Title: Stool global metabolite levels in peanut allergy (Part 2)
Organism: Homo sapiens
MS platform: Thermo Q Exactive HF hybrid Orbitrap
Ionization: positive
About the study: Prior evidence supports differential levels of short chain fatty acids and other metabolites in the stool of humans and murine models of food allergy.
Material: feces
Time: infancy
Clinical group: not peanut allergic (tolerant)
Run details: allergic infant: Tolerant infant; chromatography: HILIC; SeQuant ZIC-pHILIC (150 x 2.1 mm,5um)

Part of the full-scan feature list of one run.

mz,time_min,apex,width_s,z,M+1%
147.0226,10.13,3.6e5,12,-,-
104.0907,10.13,3.6e5,4,-,-
275.1246,10.13,3.0e5,14,-,-
246.1076,10.13,3.0e5,12,-,-
192.0659,10.13,2.6e5,13,-,-
192.0859,10.13,2.5e5,14,-,-
166.0152,10.13,1.8e5,10,-,-
158.0814,10.13,1.6e5,16,-,-
206.1013,10.13,1.4e5,22,-,-
342.1377,10.13,1.3e5,24,-,-
537.1411,10.13,1.1e5,30,-,-
131.1629,10.13,8.8e4,13,-,-
348.1752,10.13,8.3e4,7,-,-
272.1112,10.13,8.3e4,9,-,-
152.1286,10.15,2.4e5,7,-,-
532.1905,10.15,1.1e5,35,-,-
132.0659,10.15,9.4e4,5,-,-
218.1034,10.15,9.3e4,22,-,-
214.0814,10.15,9.0e4,16,-,-
216.0879,10.15,8.6e4,9,-,-
275.1336,10.18,2.4e5,22,1,16
163.1333,10.18,1.7e5,27,-,-
145.0973,10.18,1.6e5,4,-,-
291.0876,10.18,1.2e5,11,-,-
160.1087,10.18,9.9e4,5,-,-
226.0679,10.18,9.8e4,17,-,-
203.0537,10.18,8.4e4,13,-,-
143.0820,10.20,1.8e5,13,-,-
234.1094,10.20,1.4e5,29,-,-
192.1233,10.22,4.5e5,13,-,-
190.1081,10.22,2.1e5,19,-,-
268.0293,10.22,1.8e5,14,-,-
145.0979,10.22,1.7e5,13,-,-
105.0681,10.22,1.3e5,10,-,-
172.0677,10.22,1.3e5,7,-,-
190.1445,10.22,1.2e5,7,-,-
173.0928,10.22,9.4e4,6,-,-
103.8192,10.22,8.3e4,14,-,-
244.1191,10.24,2.3e5,14,-,-
307.1515,10.24,1.0e5,13,-,-
104.0328,10.24,8.9e4,11,-,-
104.0519,10.26,5.9e5,13,1,5
104.0900,10.26,4.4e5,5,1,5
268.0320,10.26,1.6e5,13,-,-
163.0718,10.28,3.6e5,14,-,-
214.0911,10.28,2.2e5,29,-,-
275.1360,10.28,2.1e5,19,-,-
244.1167,10.28,1.7e5,17,-,-
167.0573,10.28,1.2e5,5,-,-
307.1479,10.28,1.2e5,11,-,-
226.0699,10.28,9.9e4,17,-,-
185.0541,10.28,8.2e4,10,-,-
104.0906,10.30,4.4e5,12,1,5
192.1236,10.30,4.4e5,12,-,-
130.0504,10.30,2.5e5,15,-,-
231.0965,10.30,1.8e5,61,1,16
199.1086,10.30,1.5e5,20,-,-
169.0976,10.30,9.8e4,9,-,-
112.0398,10.30,9.4e4,13,-,-
80.9485,10.30,9.0e4,15,-,-
130.0869,10.30,8.7e4,19,-,-
168.0772,10.32,1.6e5,12,-,-
124.0399,10.32,1.0e5,17,-,-
146.0865,10.32,1.0e5,8,-,-
256.0823,10.35,4.9e5,36,1,11
229.1195,10.37,1.0e5,20,-,-
213.0988,10.39,4.9e5,31,-,-
156.5875,10.39,4.0e5,12,2,13
248.1310,10.39,1.4e5,13,-,-
148.0609,10.39,1.3e5,17,-,-
171.1500,10.39,1.1e5,16,-,-
229.1172,10.39,9.6e4,17,-,-
269.1122,10.39,8.4e4,19,-,-
139.0183,10.41,5.0e5,44,-,-
231.0986,10.41,2.4e5,53,-,-
152.1286,10.41,2.0e5,27,-,-
307.1015,10.41,1.3e5,17,-,-
537.1461,10.41,8.4e4,8,-,-
173.0927,10.41,8.2e4,16,-,-
183.0868,10.43,2.9e5,12,-,-
214.0917,10.46,1.9e5,85,1,13
114.0556,10.46,1.6e5,11,-,-
177.0875,10.46,1.4e5,9,-,-
200.0924,10.46,1.4e5,11,-,-
292.1040,10.46,1.3e5,22,1,16
203.1037,10.46,1.0e5,8,-,-
274.0906,10.46,9.5e4,17,-,-
169.0975,10.46,9.4e4,24,-,-
162.0764,10.46,8.5e4,12,-,-
104.0902,10.48,3.9e5,9,-,-
164.0673,10.48,2.9e5,21,1,7
332.0965,10.48,2.2e5,13,-,-
166.0868,10.48,1.9e5,26,-,-
258.1324,10.48,1.8e5,30,-,-
287.1250,10.48,1.6e5,15,1,16
192.1239,10.48,1.5e5,10,-,-
311.1149,10.48,1.1e5,13,1,31
193.0829,10.48,9.4e4,14,-,-
258.1347,10.50,1.9e5,30,-,-
332.0933,10.50,1.9e5,17,-,-
287.1224,10.50,1.6e5,12,1,15
90.0920,10.50,1.5e5,38,-,-
238.0932,10.50,1.3e5,13,-,-
171.1496,10.50,1.2e5,34,-,-
274.0937,10.50,1.0e5,12,-,-
312.1275,10.52,2.6e5,16,1,13
211.0584,10.52,1.7e5,21,-,-
146.9808,10.52,1.6e5,17,-,-
292.1011,10.52,1.6e5,15,1,13
88.0763,10.52,1.2e5,48,-,-
97.9919,10.52,1.1e5,34,-,-
238.0910,10.52,1.0e5,13,-,-
204.1433,10.52,8.9e4,5,-,-
90.0557,10.54,1.1e5,26,-,-
104.0517,10.57,4.6e5,5,-,-
312.1301,10.57,2.4e5,17,1,14
104.0894,10.57,1.9e5,6,-,-
163.1334,10.57,1.7e5,12,-,-
224.1138,10.57,1.5e5,49,-,-
260.1592,10.57,1.2e5,18,-,-
306.1563,10.57,1.1e5,15,-,-
346.1955,10.57,8.8e4,18,-,-
104.0905,10.59,5.4e5,5,1,6
351.1567,10.59,2.7e5,17,1,17
189.0764,10.59,2.3e5,16,-,-
315.1597,10.59,2.1e5,20,1,16
239.1402,10.59,1.1e5,17,-,-
292.1401,10.61,2.4e5,12,-,-
260.1618,10.61,1.4e5,16,-,-
211.0569,10.61,1.2e5,16,1,10
306.1530,10.61,9.2e4,17,-,-
103.8191,10.61,8.9e4,9,-,-
315.1568,10.63,2.7e5,17,1,13
351.1599,10.63,2.1e5,18,1,21
292.1374,10.63,1.9e5,12,-,-
207.1351,10.63,1.4e5,9,-,-
166.0539,10.63,1.2e5,13,-,-
129.0552,10.63,1.2e5,15,-,-
187.1085,10.63,1.2e5,16,-,-
160.0973,10.63,1.2e5,11,-,-
234.1347,10.63,1.2e5,28,-,-
105.0683,10.65,1.5e5,17,-,-
239.1378,10.65,1.0e5,17,-,-
189.0750,10.65,1.0e5,18,-,-
126.0531,10.65,1.0e5,9,-,-
178.0710,10.65,9.6e4,21,-,-
104.0906,10.67,6.0e5,9,-,-
174.0878,10.69,3.6e5,16,-,-
244.1190,10.69,1.8e5,17,1,13
252.1065,10.69,1.6e5,17,-,-
182.0819,10.69,1.1e5,28,-,-
104.0517,10.72,5.8e5,9,1,5
234.1324,10.72,1.0e5,35,-,-
141.0664,10.74,1.2e5,16,-,-
252.1089,10.74,1.1e5,28,-,-
128.9541,10.74,1.0e5,16,-,-
178.0716,10.74,9.0e4,21,-,-
180.0858,10.74,8.2e4,8,-,-
104.0527,10.76,2.2e5,7,-,-
274.1859,10.79,3.7e5,18,1,9
120.0893,10.79,1.8e5,5,-,-
222.0981,10.79,1.5e5,21,-,-
130.1596,10.79,1.2e5,14,-,-
202.1065,10.79,9.9e4,32,-,-
289.0861,10.79,8.2e4,8,-,-
89.1080,10.81,4.8e5,30,-,-
274.1881,10.81,4.0e5,14,1,8
307.0983,10.81,3.5e5,15,1,12
180.0871,10.81,2.7e5,17,-,-
286.1407,10.81,2.6e5,15,1,16
104.0520,10.81,2.5e5,8,-,-
171.1132,10.81,2.2e5,12,-,-
222.0963,10.81,1.7e5,16,-,-
128.0711,10.81,9.5e4,13,-,-
144.9826,10.83,5.5e5,39,-,-
198.0976,10.83,5.4e5,8,-,-
204.0868,10.83,2.7e5,26,-,-
335.0962,10.83,2.5e5,53,-,-
150.0588,10.83,2.0e5,7,-,-
150.0764,10.83,1.9e5,11,-,-
146.9807,10.83,1.8e5,31,-,-
202.1082,10.83,1.7e5,26,-,-
263.0749,10.83,1.7e5,18,-,-
163.1333,10.83,1.6e5,9,-,-
251.1305,10.83,1.3e5,26,-,-
171.1496,10.83,1.2e5,7,-,-
148.0973,10.83,1.1e5,19,-,-
142.0477,10.83,1.1e5,11,-,-
266.1246,10.83,9.9e4,14,-,-
251.1248,10.83,9.8e4,15,-,-
244.0803,10.83,9.6e4,14,-,-
218.1034,10.83,9.5e4,18,-,-
120.0418,10.85,4.1e5,7,-,-
307.1009,10.85,3.7e5,12,1,12
305.0857,10.85,2.2e5,42,1,14
233.1143,10.85,2.1e5,15,-,-
263.0723,10.85,1.8e5,18,-,-
103.0589,10.85,1.7e5,12,-,-
237.1149,10.85,9.5e4,17,-,-
244.0777,10.85,8.6e4,14,-,-
351.1278,10.85,8.4e4,21,-,-
246.1799,10.87,2.8e5,14,1,14
286.1383,10.87,2.6e5,15,1,16
266.1219,10.87,1.1e5,16,-,-
202.0695,10.87,9.5e4,14,-,-
141.0664,10.87,9.2e4,12,-,-
234.0779,10.90,5.6e5,37,-,-
246.1822,10.90,3.3e5,15,1,12
156.0410,10.90,1.8e5,16,2,12
121.0629,10.90,1.8e5,8,-,-
150.0766,10.90,1.7e5,7,-,-
233.1121,10.90,1.5e5,21,-,-
351.1239,10.90,1.3e5,16,-,-
171.1497,10.90,1.3e5,30,-,-
310.1778,10.90,9.1e4,8,-,-
120.1133,10.90,9.0e4,14,-,-
330.1378,10.90,8.8e4,24,-,-
78.0679,10.90,8.8e4,14,-,-
346.1627,10.90,8.7e4,12,-,-
276.1200,10.93,5.1e5,23,1,11
198.0978,10.93,4.2e5,10,-,-
164.0299,10.93,3.3e5,12,-,-
213.0992,10.93,3.1e5,33,-,-
107.0659,10.93,3.0e5,12,-,-
171.1131,10.93,2.3e5,11,-,-
146.9809,10.93,1.6e5,15,-,-
234.0983,10.93,1.5e5,14,-,-
84.0450,10.93,1.1e5,15,-,-
124.0729,10.93,1.0e5,12,-,-
346.1589,10.93,9.6e4,15,-,-
202.0718,10.93,9.2e4,10,-,-
264.1426,10.93,8.6e4,35,-,-
179.0623,10.93,8.2e4,12,-,-
293.1720,10.93,8.2e4,33,-,-
276.1177,10.95,4.7e5,20,1,12
123.0408,10.95,3.4e5,49,1,12
164.0856,10.95,3.1e5,11,-,-
204.0875,10.95,2.7e5,12,1,7
163.1333,10.95,1.5e5,11,-,-
114.0553,10.95,1.1e5,11,-,-
84.0452,10.95,1.0e5,8,-,-
124.0733,10.95,9.9e4,8,-,-
251.1439,10.95,9.7e4,8,-,-
113.1077,10.95,9.4e4,12,-,-
231.1438,10.95,8.8e4,12,-,-
187.0702,10.97,5.7e5,14,-,-
120.0421,10.97,4.3e5,8,-,-
157.0743,10.97,2.9e5,15,-,-
226.0696,10.97,1.5e5,16,-,-
140.0348,10.97,1.5e5,9,-,-
234.0959,10.97,1.4e5,20,-,-
169.0976,10.97,9.7e4,36,-,-
185.1641,10.97,8.9e4,11,-,-
118.0798,10.99,3.7e5,15,-,-
166.0867,10.99,1.6e5,33,-,-
121.0631,10.99,1.2e5,4,-,-
118.0796,11.01,3.4e5,14,-,-
90.0400,11.01,3.1e5,5,-,-
90.0703,11.01,2.9e5,5,-,-
131.0820,11.01,1.7e5,8,-,-
180.0876,11.01,1.6e5,9,-,-
240.1304,11.01,1.1e5,20,-,-
192.0857,11.01,1.1e5,14,-,-
185.1657,11.01,9.7e4,26,-,-
114.0556,11.01,9.5e4,5,-,-
196.0647,11.04,1.2e5,10,-,-
172.0602,11.04,1.1e5,11,-,-
226.0719,11.04,1.1e5,12,-,-
128.0712,11.04,1.1e5,17,-,-
354.2868,11.04,9.9e4,79,-,-
258.1088,11.06,4.1e5,13,1,7
332.1533,11.06,2.2e5,13,-,-
156.1127,11.06,2.1e5,17,-,-
90.0468,11.06,1.6e5,4,-,-
240.1332,11.06,1.2e5,18,-,-
88.0764,11.06,1.1e5,19,-,-
183.0871,11.06,1.1e5,26,-,-
218.1508,11.06,1.0e5,16,-,-
113.1079,11.06,9.7e4,12,-,-
95.0609,11.06,8.6e4,8,-,-
258.1111,11.08,5.1e5,12,1,6
187.0707,11.08,4.6e5,8,-,-
90.0397,11.08,2.9e5,7,-,-
139.0184,11.08,2.4e5,13,-,-
332.1565,11.08,2.3e5,15,-,-
156.0421,11.08,2.2e5,17,-,-
186.0746,11.08,2.0e5,14,-,-
186.0728,11.08,1.7e5,14,-,-
192.0874,11.08,1.6e5,16,-,-
90.0245,11.08,1.6e5,9,-,-
196.0631,11.08,1.3e5,10,-,-
201.0202,11.08,8.6e4,13,-,-
87.1004,11.08,8.4e4,6,-,-
132.0772,11.10,3.2e5,11,-,-
365.1070,11.10,2.2e5,35,-,-
305.0826,11.10,2.1e5,42,-,-
172.0609,11.10,1.3e5,17,-,-
251.1137,11.10,9.6e4,5,-,-
89.8527,11.12,2.4e5,11,-,-
338.1121,11.12,2.0e5,17,-,-
90.2592,11.12,1.9e5,6,-,-
218.1489,11.12,9.3e4,4,-,-
134.0193,11.12,8.7e4,9,-,-
233.0621,11.14,5.4e5,14,1,9
135.1021,11.14,4.3e5,6,-,-
203.1036,11.14,1.1e5,30,-,-
322.1511,11.16,1.1e5,13,-,-
162.0768,11.16,9.9e4,8,-,-
91.0526,11.19,5.5e5,19,-,-
233.0642,11.19,5.3e5,17,1,9
210.0751,11.19,1.8e5,14,-,-
102.0555,11.19,1.8e5,6,-,-
128.0711,11.19,8.1e4,5,-,-
178.0593,11.21,5.2e5,9,-,-
157.0806,11.21,3.8e5,9,-,-
131.0821,11.21,3.5e5,23,-,-
210.0771,11.21,1.9e5,14,-,-
322.1480,11.21,1.3e5,14,-,-
244.2006,11.21,1.2e5,24,-,-
204.0558,11.21,1.1e5,10,-,-
317.1946,11.21,9.0e4,10,-,-
317.1916,11.21,8.4e4,15,-,-
90.0863,11.23,2.2e5,9,-,-
90.0475,11.23,1.7e5,10,-,-
172.0608,11.23,1.5e5,9,-,-
278.1218,11.23,1.0e5,18,-,-
215.0903,11.23,9.1e4,9,-,-
335.0931,11.25,2.7e5,51,-,-
229.1307,11.25,1.6e5,39,-,-
150.0590,11.25,9.1e4,11,-,-
148.0596,11.27,1.5e5,9,-,-
163.1333,11.27,1.0e5,24,-,-
259.1414,11.27,9.8e4,16,-,-
229.1284,11.29,1.9e5,18,-,-
150.0764,11.29,1.8e5,9,-,-
218.1319,11.29,1.3e5,10,-,-
144.9827,11.31,3.1e5,14,-,-
90.0412,11.31,2.1e5,9,-,-
474.1722,11.31,9.6e4,13,-,-
236.0810,11.31,8.7e4,14,-,-
244.0779,11.31,8.3e4,14,-,-
239.1403,11.33,1.1e5,16,-,-
215.0688,11.35,3.3e5,12,-,-
279.1200,11.35,2.2e5,13,-,-
244.2032,11.35,1.3e5,18,-,-
90.0251,11.35,1.2e5,15,-,-
169.9861,11.35,9.8e4,8,-,-
259.1389,11.35,9.1e4,17,-,-
148.0608,11.38,4.9e5,11,-,-
215.0703,11.38,3.4e5,13,-,-
212.0520,11.38,1.5e5,14,1,14
279.1171,11.40,2.2e5,13,-,-
330.1375,11.40,8.9e4,22,-,-
266.1243,11.42,3.9e5,17,1,9
172.0609,11.42,3.5e5,15,-,-
180.0872,11.42,2.9e5,17,1,5
302.1331,11.42,2.0e5,16,-,-
198.0980,11.42,1.5e5,26,-,-
367.1231,11.42,1.1e5,18,-,-
534.2872,11.42,8.6e4,14,-,-
143.0489,11.44,4.5e5,13,-,-
150.0766,11.44,3.0e5,18,-,-
212.0541,11.44,2.6e5,12,1,8
302.1359,11.44,2.2e5,17,1,15
127.0395,11.44,1.9e5,10,-,-
146.9807,11.44,1.8e5,13,-,-
404.1739,11.44,1.7e5,21,-,-
171.1496,11.44,1.4e5,10,-,-
133.0694,11.44,1.3e5,8,-,-
367.1190,11.44,1.2e5,22,-,-
167.0488,11.44,1.1e5,9,-,-
252.1063,11.44,1.1e5,26,-,-
169.0587,11.44,1.0e5,10,-,-
169.1340,11.44,9.8e4,19,-,-
217.0152,11.44,8.3e4,13,-,-
266.1222,11.46,4.0e5,16,1,9
163.0606,11.46,2.1e5,12,-,-
404.1781,11.46,1.7e5,18,-,-
185.0426,11.46,1.4e5,10,-,-
85.0290,11.46,1.1e5,17,-,-
189.1700,11.46,1.0e5,16,-,-
130.0865,11.46,1.0e5,21,-,-
330.1411,11.46,9.3e4,21,-,-
84.0813,11.46,8.3e4,9,-,-
226.0720,11.48,1.2e5,13,-,-
88.0764,11.51,1.3e5,31,-,-
89.1080,11.53,5.1e5,21,-,-
74.0608,11.53,3.3e5,19,-,-
152.1285,11.53,3.2e5,16,-,-
163.1333,11.53,1.8e5,26,-,-
166.0868,11.53,1.6e5,39,-,-
169.0591,11.53,1.4e5,8,-,-
252.1089,11.53,1.4e5,24,-,-
169.9864,11.53,1.3e5,16,-,-
267.0986,11.53,1.3e5,14,-,-
167.0490,11.53,1.1e5,8,-,-
144.9825,11.55,5.4e5,18,-,-
139.0183,11.55,5.2e5,19,-,-
234.0780,11.55,2.4e5,12,-,-
81.0535,11.55,1.8e5,27,-,-
